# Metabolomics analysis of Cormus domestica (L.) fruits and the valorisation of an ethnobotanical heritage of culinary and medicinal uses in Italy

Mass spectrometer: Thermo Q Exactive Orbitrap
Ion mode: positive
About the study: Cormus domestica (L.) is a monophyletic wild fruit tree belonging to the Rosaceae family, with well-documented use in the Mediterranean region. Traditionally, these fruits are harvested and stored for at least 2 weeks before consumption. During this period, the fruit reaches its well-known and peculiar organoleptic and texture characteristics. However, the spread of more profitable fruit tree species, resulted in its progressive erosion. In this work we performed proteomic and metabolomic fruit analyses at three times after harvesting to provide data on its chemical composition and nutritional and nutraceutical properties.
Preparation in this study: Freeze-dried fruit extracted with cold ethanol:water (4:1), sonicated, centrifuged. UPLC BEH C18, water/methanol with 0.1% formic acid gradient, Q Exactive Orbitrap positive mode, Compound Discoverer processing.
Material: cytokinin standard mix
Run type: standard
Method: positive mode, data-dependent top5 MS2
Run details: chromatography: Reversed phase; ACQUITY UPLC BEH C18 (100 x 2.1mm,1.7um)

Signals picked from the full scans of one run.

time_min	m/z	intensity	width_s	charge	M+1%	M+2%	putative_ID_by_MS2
9.81	199.1690	7.9e6	3	1	13	-	C12H23O2+
9.81	304.2480	4.7e6	3	-	-	-	C16H34NO4+
9.81	111.1167	4.0e6	3	-	-	-
9.81	287.2214	2.3e6	3	-	-	-
9.82	295.1879	1.9e7	4	-	-	-
9.82	313.2346	2.6e6	6	1	16	-
9.84	315.1563	2.3e6	3	-	-	-
9.84	357.2608	1.7e6	3	-	-	-
9.85	284.3310	4.4e6	2	-	-	-	C19H42N+
9.87	269.2085	2.1e6	3	-	-	-
9.89	425.2143	2.4e7	3	1	21	3
9.89	403.2323	4.1e6	3	1	26	-
9.92	393.3082	3.5e6	3	1	23	-
9.92	371.3263	2.4e6	3	-	-	-
9.93	353.2658	5.0e6	3	1	21	-
9.96	116.9857	5.6e7	9	-	-	-
10.00	402.3573	4.3e6	3	-	-	-	C23H48NO4+
10.03	360.3621	7.7e6	3	1	27	-	C25H46N [M]+
10.07	116.9857	5.6e7	8	-	-	-
10.08	353.2659	4.0e6	4	1	19	-
10.08	307.2241	1.8e6	4	1	17	-
10.20	323.2553	4.4e6	3	-	-	-
10.20	312.3621	3.8e6	3	-	-	-	C21H46N+
10.20	177.9805	2.7e6	43	-	-	-
10.20	283.2630	2.2e6	3	-	-	-
10.22	228.2319	2.6e6	4	-	-	-
10.23	250.2138	2.5e6	4	-	-	-
10.23	331.2241	2.1e6	7	1	20	-
10.24	337.2345	1.7e6	4	-	-	-
10.26	177.9804	2.9e6	6	-	-	-
10.27	297.2398	2.9e6	5	1	19	-
10.28	365.2658	1.1e7	4	1	20	-
10.28	341.2659	7.9e6	5	1	19	-
10.30	385.2920	1.0e7	5	1	21	-
10.30	380.3366	2.2e6	4	1	26	-
10.31	388.3934	2.4e7	4	1	29	4
10.31	429.3182	1.0e7	5	1	24	-
10.31	473.3443	6.7e6	5	1	24	-
10.31	468.3890	3.2e6	4	1	26	-
10.31	424.3627	2.7e6	5	1	28	-
10.31	512.4151	2.6e6	5	1	29	-
10.31	556.4413	1.8e6	6	1	36	-
10.32	517.3705	3.6e6	6	1	29	-
10.32	561.3966	2.5e6	6	1	33	-
10.32	605.4227	1.8e6	6	1	36	-
10.35	177.9804	2.9e6	3	-	-	-
10.36	333.2397	1.3e7	8	1	22	-
10.36	313.1770	2.7e6	3	-	-	-
10.38	367.2815	8.5e6	6	1	22	-
10.38	253.2134	3.0e6	3	-	-	-
10.39	116.9857	5.9e7	18	-	-	-
10.40	297.2398	1.0e7	3	-	-	-
10.42	335.2553	1.4e7	4	1	20	-
10.42	341.2659	6.1e6	3	1	22	-
10.45	357.2032	3.4e6	3	1	20	-
10.45	361.2345	1.8e6	3	-	-	-
10.46	337.2346	1.5e7	6	1	18	-
10.46	315.2527	2.5e6	6	1	20	-
10.47	177.9804	3.2e6	7	-	-	-
10.49	311.2555	7.2e6	5	1	20	-
10.50	399.3078	2.6e7	5	1	23	3
10.50	355.2816	2.1e7	5	1	20	2
10.50	663.4646	2.6e6	6	1	34	-
10.51	116.9858	6.2e7	6	-	-	-
10.51	443.3339	1.8e7	5	1	27	4
10.51	487.3600	1.0e7	6	1	28	-
10.51	531.3862	6.8e6	6	1	29	-
10.51	575.4123	5.0e6	6	1	33	-
10.51	438.3785	4.1e6	4	1	26	-
10.51	482.4047	4.1e6	5	1	30	-
10.51	526.4309	4.0e6	6	1	29	-
10.51	394.3523	3.6e6	4	1	26	-
10.51	619.4386	3.5e6	6	1	37	-
10.51	570.4570	2.7e6	6	1	33	-
10.51	614.4833	1.8e6	6	1	34	-
10.51	377.3257	1.8e6	4	-	-	-
10.51	350.3262	1.7e6	4	-	-	-
10.54	337.2710	8.3e6	3	1	20	-
10.54	297.2786	2.6e6	3	-	-	-
10.59	351.2502	2.6e6	4	-	-	-
10.59	377.2658	2.0e6	4	-	-	-
10.65	116.9857	6.0e7	5	-	-	-
10.65	278.2452	7.0e6	3	1	16	-
10.65	256.2632	6.3e6	4	1	16	-	Palmitamide, C16H33NO [M+H]+
10.66	335.2553	1.0e7	3	1	22	-
10.67	87.0803	2.9e7	27	-	-	-	C5H11O+
10.69	325.2710	4.2e6	6	1	21	-
10.69	589.4279	2.1e6	6	1	35	-
10.69	584.4726	1.6e6	6	-	-	-
10.70	369.2972	9.5e6	5	1	25	-
10.70	413.3233	8.6e6	6	1	23	-
10.70	457.3494	7.4e6	6	1	26	-
10.70	501.3756	4.8e6	6	1	29	-
10.70	545.4018	3.1e6	6	1	34	-
10.70	540.4465	2.3e6	6	1	32	-
10.70	496.4203	2.0e6	6	-	-	-
10.70	452.3941	1.9e6	6	-	-	-
10.70	408.3679	1.7e6	6	-	-	-
10.71	90.9765	1.5e7	45	-	-	-
10.73	116.9858	5.9e7	5	-	-	-
10.73	304.2609	1.3e7	3	1	18	-
10.73	356.2791	8.4e6	3	1	21	-
10.73	361.2346	6.8e6	3	1	22	-
10.73	249.1846	4.9e6	3	-	-	-	C16H25O2+
10.73	384.3104	2.7e6	2	-	-	-
10.74	347.2553	1.7e6	6	1	30	-
10.76	353.2660	1.9e7	3	1	19	-
10.80	249.1846	6.2e6	4	1	16	-	C16H25O2+
10.80	361.2345	4.8e6	3	-	-	-
10.80	384.3105	1.8e6	3	-	-	-
10.82	379.2816	1.9e7	3	1	22	-
10.84	90.9765	1.8e7	6	-	-	-
10.85	466.5341	2.7e6	2	-	-	-	C32H68N+
10.88	406.3286	1.8e6	4	1	30	-
10.93	116.9858	6.6e7	5	-	-	-
10.93	284.2945	2.6e6	4	-	-	-
10.96	429.2760	1.8e6	5	1	23	-
10.97	116.9858	6.5e7	9	-	-	-
10.97	494.5654	2.0e7	3	1	36	-	C34H72N+
10.97	647.5690	1.1e7	3	1	42	-
10.97	413.3021	9.0e6	5	1	30	-
10.98	87.0804	3.7e7	6	-	-	-	C5H11O+
11.00	88.1119	8.3e6	44	-	-	-
11.00	306.2764	2.8e6	3	1	23	-
11.02	429.2395	1.2e7	3	1	32	-
11.03	413.2660	4.6e8	3	1	26	4
11.03	391.2843	1.7e8	3	1	26	-
11.03	803.5425	4.8e7	2	1	54	15
11.03	436.3416	3.5e7	3	1	29	-
11.03	450.3573	3.3e7	3	1	29	-
11.03	149.0230	2.2e7	3	-	-	-
11.03	481.2530	1.1e7	3	-	-	-
11.03	464.3729	9.0e6	3	1	35	-
11.03	163.0387	8.4e6	3	-	-	-
11.03	181.0492	7.5e6	3	-	-	-
11.03	475.2359	6.4e6	3	1	27	-
11.03	279.1588	5.1e6	5	1	22	-
11.03	508.5811	1.9e6	4	1	38	-
11.05	393.2974	4.6e8	3	1	23	3
11.05	371.3155	1.2e8	3	1	25	3	Di(2-ethylhexyl) adipate, C22H42O4 [M+H]+
11.05	763.6051	4.4e7	2	1	44	13
11.05	783.5738	4.3e7	3	1	53	16
11.05	87.0803	4.2e7	8	-	-	-	C5H11O+
11.05	416.3729	2.8e7	3	1	26	-
11.05	388.3417	1.4e7	3	1	24	-	C22H46NO4+
11.05	461.2844	8.6e6	3	1	26	-
11.05	409.2708	7.8e6	4	1	24	-
11.05	455.2674	7.5e6	2	1	21	-
11.05	430.3884	4.7e6	2	-	-	-
11.05	259.1902	3.6e6	2	-	-	-
11.05	79.0752	2.4e6	26	-	-	-
11.05	432.3677	2.0e6	3	-	-	-
11.07	381.2972	1.3e7	3	1	22	-
11.09	522.5968	4.5e7	3	1	39	8
11.10	338.3413	2.0e6	3	-	-	-
11.11	471.2713	2.9e7	3	1	28	-	C26H40NaO6+
11.11	449.2892	6.7e6	3	1	28	-	C26H41O6+
11.14	536.6122	1.9e6	4	1	45	-
11.16	116.9857	6.9e7	8	-	-	-
11.19	550.6280	3.3e7	3	1	42	9
11.19	324.3258	5.3e6	2	-	-	-
11.19	346.3077	3.2e6	2	-	-	-
11.24	350.3413	1.6e6	2	-	-	-
11.26	116.9857	7.1e7	8	-	-	-
11.26	87.0804	4.3e7	4	-	-	-	C5H11O+
11.26	419.3146	9.5e6	6	1	27	-	C26H43O4+
11.26	312.3256	1.9e6	3	-	-	-
11.26	334.3076	1.7e6	3	-	-	-
11.27	441.2970	2.9e7	8	1	29	4
11.27	478.3885	2.0e6	8	1	30	-
11.27	457.2708	1.9e6	7	1	27	-
11.28	87.0803	4.7e7	14	-	-	-	C5H11O+
11.28	464.3729	2.3e6	9	1	33	-
11.28	149.0229	2.0e6	6	-	-	-
11.31	360.3233	2.7e7	3	1	24	-
11.31	338.3413	1.3e7	3	1	25	-
11.35	455.3125	3.4e6	7	1	34	-
11.39	116.9857	7.7e7	3	-	-	-
11.40	87.0803	5.4e7	13	-	-	-	C5H11O+
11.48	449.3598	5.7e7	3	1	29	5
11.48	427.3777	6.2e6	2	1	29	-	C26H51O4+
11.48	472.4354	2.6e6	2	-	-	-
11.48	465.3335	2.4e6	3	-	-	-
11.50	116.9857	7.9e7	6	-	-	-
11.50	352.3569	2.7e6	2	-	-	-	C23H46NO+
11.50	374.3389	2.0e6	2	-	-	-
11.53	469.3283	3.3e6	4	1	30	-
11.53	447.3440	3.3e6	6	1	28	-
11.56	116.9857	7.9e7	3	-	-	-
11.56	427.3777	3.4e6	3	-	-	-
11.56	394.3462	3.1e6	2	-	-	-
11.59	441.3333	2.3e6	2	-	-	-
11.61	116.9857	8.1e7	3	-	-	-
11.68	116.9857	8.5e7	7	-	-	-
11.69	149.0229	1.8e6	19	-	-	-
11.71	469.3281	1.7e6	3	-	-	-
11.73	610.1834	7.6e6	3	1	54	-
11.76	90.9765	2.8e7	7	-	-	-
11.79	116.9857	8.7e7	6	-	-	-
11.79	87.0803	5.3e7	11	-	-	-	C5H11O+
11.89	116.9857	8.5e7	15	-	-	-
11.90	133.0344	5.6e7	53	-	-	-
11.93	87.0803	5.4e7	8	-	-	-	C5H11O+
11.93	684.2021	3.9e6	3	-	-	-
11.93	149.0229	1.7e6	17	-	-	-
11.97	149.0120	1.1e8	154	-	-	-
11.97	90.9765	3.1e7	4	-	-	-
12.01	569.3813	1.8e8	3	1	35	7	C33H54NaO6+
12.01	547.3989	6.3e7	3	1	36	7
12.01	87.0804	5.0e7	6	-	-	-	C5H11O+
12.01	592.4564	1.0e7	3	1	37	-
12.01	606.4720	9.6e6	3	1	37	-
12.01	637.3679	8.7e6	3	1	37	-
12.01	585.3544	5.5e6	3	1	33	-
12.01	620.4877	2.9e6	3	1	43	-
12.01	631.3506	2.2e6	3	-	-	-
12.01	305.1382	1.9e6	3	-	-	-
12.01	705.3552	1.6e6	3	-	-	-
12.04	497.3959	2.6e7	3	1	36	5
12.04	685.4348	8.7e6	3	1	48	-
12.04	513.3699	4.4e6	3	-	-	-
12.04	492.4405	4.3e6	3	-	-	-
12.04	663.4525	3.9e6	3	-	-	-
12.04	722.5262	3.6e6	3	1	46	-
12.04	708.5108	2.4e6	3	-	-	-
12.04	520.4718	2.0e6	3	-	-	-
12.08	133.0344	6.3e7	10	-	-	-
12.11	90.9765	3.2e7	6	-	-	-
12.13	116.9857	9.2e7	4	-	-	-
12.13	133.0343	6.7e7	4	-	-	-
12.13	177.9804	5.9e6	100	-	-	-
12.19	90.9765	3.1e7	3	-	-	-
12.21	116.9857	8.9e7	5	-	-	-
12.22	149.0229	1.7e6	11	-	-	-
12.25	87.0804	5.2e7	5	-	-	-	C5H11O+
12.28	116.9857	9.5e7	5	-	-	-
12.28	90.9765	3.2e7	9	-	-	-
12.30	133.0344	7.2e7	5	-	-	-
12.30	87.0803	5.6e7	25	-	-	-	C5H11O+
12.36	116.9857	9.7e7	13	-	-	-
12.39	88.1119	1.3e7	122	-	-	-
12.39	116.1432	3.6e6	139	-	-	-
12.40	149.0119	1.2e8	42	-	-	-
12.45	90.9765	3.4e7	13	-	-	-
12.51	133.0344	7.6e7	13	-	-	-
12.56	87.0803	4.8e7	4	-	-	-	C5H11O+
12.56	217.1043	2.0e6	151	-	-	-
12.58	498.9005	2.2e6	107	-	-	-
12.58	149.0228	1.7e6	4	-	-	-
12.60	255.1563	1.7e6	129	-	-	-
12.61	133.0344	8.1e7	5	-	-	-
12.64	553.4586	5.2e7	4	1	38	7
12.64	569.4324	1.1e7	4	1	39	9
12.64	548.5031	6.0e6	4	1	43	-	C35H66NO3+
12.64	576.5344	6.0e6	4	1	40	-
12.64	560.5031	1.8e6	2	-	-	-
12.64	475.4140	1.8e6	3	-	-	-
12.68	133.0344	8.2e7	4	-	-	-
12.68	226.9512	2.8e7	115	1	4	-
12.68	362.9258	4.7e6	105	-	-	-
12.68	294.9386	4.6e6	101	-	-	-
12.68	430.9132	3.6e6	106	-	-	-
12.69	149.0229	1.9e6	7	-	-	-
12.70	102.1276	1.8e7	145	-	-	-	C6H16N+
12.70	492.8836	1.8e6	103	-	-	-
12.71	116.9857	9.5e7	3	-	-	-
12.71	133.0343	8.6e7	3	-	-	-
12.71	177.9804	7.1e6	41	1	5	-
12.71	356.9089	3.6e6	100	-	-	-
12.73	149.0119	1.3e8	4	-	-	-
12.73	90.9765	3.5e7	4	1	1	-
12.74	242.2838	1.9e6	119	-	-	-
12.79	424.8961	2.8e6	103	-	-	-
12.81	173.0781	2.4e6	162	-	-	-
12.86	74.0963	2.4e7	144	-	-	-
12.86	129.0520	5.7e6	135	-	-	-
12.86	185.1145	5.3e6	118	-	-	-
12.86	157.0833	4.8e6	123	-	-	-
12.87	133.0344	8.9e7	5	-	-	-
12.87	90.9765	3.5e7	21	-	-	-
12.87	281.0480	3.3e6	112	-	-	-
12.87	129.0300	2.2e6	89	-	-	-
12.88	166.0612	2.3e6	85	-	-	-
12.90	151.0449	5.0e6	94	-	-	-
12.90	201.1094	2.7e6	105	-	-	-
12.91	288.9216	8.0e6	112	-	-	-
12.92	87.0804	5.6e7	5	-	-	-	C5H11O+
12.92	199.1302	1.3e7	66	-	-	-
12.92	171.0988	3.6e6	118	-	-	-
12.92	168.9955	1.8e6	79	-	-	-
12.92	213.1457	1.7e6	145	-	-	-
12.95	149.0119	1.6e8	13	-	-	-
12.95	116.9857	1.4e8	9	-	-	-
12.96	220.9342	1.0e7	106	-	-	-
12.96	119.0187	3.9e6	69	-	-	-
12.98	84.9595	2.9e7	30	-	-	-
12.98	134.0351	1.2e7	84	-	-	-
12.98	101.0082	1.2e7	79	1	12	-
12.98	177.9803	8.6e6	9	-	-	-
12.98	137.0656	3.1e6	87	-	-	-
12.99	152.9468	6.9e6	92	-	-	-
13.00	172.9785	1.0e8	5	-	-	-
13.00	184.9731	4.8e6	112	-	-	-
13.00	105.0395	4.7e6	68	-	-	-
13.00	350.8919	1.7e6	22	-	-	-
13.01	161.0292	3.2e6	80	-	-	-
13.01	119.0551	2.5e6	68	-	-	-
13.01	282.9046	2.1e6	22	-	-	-
13.02	133.0344	1.0e8	14	1	3	19
13.02	165.0606	1.8e7	88	-	-	-
13.02	142.0347	7.1e6	85	-	-	-
13.02	246.9435	5.2e6	5	-	-	-
13.02	244.9007	3.5e6	48	-	-	-
13.02	145.9541	3.4e6	7	-	-	-
13.02	167.0581	3.0e6	86	-	-	-
13.02	149.0070	2.5e6	6	-	-	-
13.02	278.9699	2.1e6	7	-	-	-
13.04	181.0380	2.2e7	13	1	6	-
13.04	158.0122	2.1e7	13	1	5	-
13.04	177.0067	1.3e7	13	1	5	-
13.04	121.0170	7.8e6	14	-	-	-
13.04	162.9915	3.5e6	7	-	-	-
13.04	100.9581	3.1e6	3	-	-	-
13.04	306.8711	3.1e6	7	-	-	-
13.04	186.9806	2.8e6	7	-	-	-
13.04	143.9965	2.6e6	10	-	-	-
13.04	203.0587	2.0e6	10	-	-	-
13.04	246.8976	1.9e6	54	-	-	-
13.04	308.8682	1.9e6	7	-	-	-
13.04	214.9171	1.8e6	7	-	-	-
13.04	176.0226	1.7e6	7	-	-	-
13.04	117.9819	1.6e6	20	-	-	-
13.05	149.0119	3.5e8	13	1	4	1
13.05	116.9857	3.2e8	8	1	2	1
13.05	84.9595	5.8e7	10	-	-	-
13.05	134.9962	3.8e7	10	1	2	-
13.05	103.0065	1.8e7	13	-	-	-
13.05	125.9860	1.7e7	8	1	4	-
13.05	167.0224	1.4e7	12	-	-	-
13.05	163.9873	1.1e7	27	-	-	-
13.05	153.0049	1.1e7	13	-	-	-
13.05	88.9908	6.6e6	13	-	-	-
13.05	102.9701	6.6e6	11	-	-	-
13.05	131.9611	4.7e6	24	-	-	-
13.05	643.5264	4.2e6	4	1	50	-
13.05	191.0225	1.9e6	15	-	-	-
13.05	163.0274	1.8e6	12	-	-	-
13.06	302.9363	1.4e7	8	1	7	53
13.06	274.9057	9.2e6	8	-	-	-
13.06	70.9803	6.8e6	13	-	-	-
13.06	306.9319	5.5e6	7	-	-	-
13.06	164.0011	1.7e6	10	-	-	-
13.07	270.9100	2.6e7	8	1	5	58
13.07	121.9870	1.3e7	12	-	-	-
13.07	238.8836	5.6e6	7	-	-	-
13.07	123.9825	5.1e6	12	-	-	-
13.07	127.9638	4.8e6	12	-	-	-
13.07	118.9636	4.1e6	11	-	-	-
13.07	170.9776	3.5e6	11	-	-	-
13.07	162.0055	3.5e6	12	-	-	-
13.07	240.8804	3.3e6	6	-	-	-
13.07	89.9608	2.1e6	11	-	-	-
13.07	426.8309	1.9e6	7	-	-	-
13.07	364.8606	1.7e6	8	-	-	-
13.07	279.9104	1.6e6	7	-	-	-
13.09	172.9785	4.9e8	8	1	3	56
13.09	176.9741	1.9e8	9	1	13	3
13.09	144.9479	6.8e7	9	1	9	3
13.09	175.9849	6.1e7	12	1	5	39
13.09	181.9787	5.9e7	9	1	5	53
13.09	149.9526	3.8e7	9	1	4	57
13.09	328.8996	3.5e7	6	1	19	86
13.09	326.9028	3.0e7	6	1	6	-
13.09	129.9795	2.3e7	11	1	3	41
13.09	130.9874	1.9e7	12	1	3	36
13.09	158.9628	1.8e7	8	-	-	-
13.09	143.9588	1.5e7	11	-	-	-
13.09	153.9482	1.5e7	8	-	-	-
13.09	332.8951	1.3e7	6	1	22	31
13.09	200.9732	1.1e7	10	-	-	-
13.09	160.9597	1.0e7	8	1	15	69
13.09	296.8734	1.0e7	5	1	16	87
13.09	98.9593	6.6e6	9	-	-	-
13.09	205.0047	6.6e6	10	-	-	-
13.09	202.9701	5.9e6	10	1	16	84
13.09	100.9582	5.7e6	7	-	-	-
13.09	105.9628	4.6e6	7	-	-	-
13.09	312.8881	4.2e6	54	-	-	-
13.09	136.9539	4.1e6	12	-	-	-
13.09	207.0015	4.0e6	9	-	-	-
13.09	314.8844	4.0e6	8	1	16	83
13.09	179.9778	3.9e6	12	-	-	-
13.09	128.9886	3.6e6	10	-	-	-
13.09	177.9774	3.5e6	11	1	21	-
13.09	339.8982	3.1e6	6	-	-	-
13.09	335.9033	3.1e6	7	-	-	-
13.09	209.0002	2.9e6	9	-	-	-
13.09	107.9596	2.8e6	7	-	-	-
13.09	186.9810	2.8e6	10	-	-	-
13.09	450.3570	2.7e6	10	1	37	-
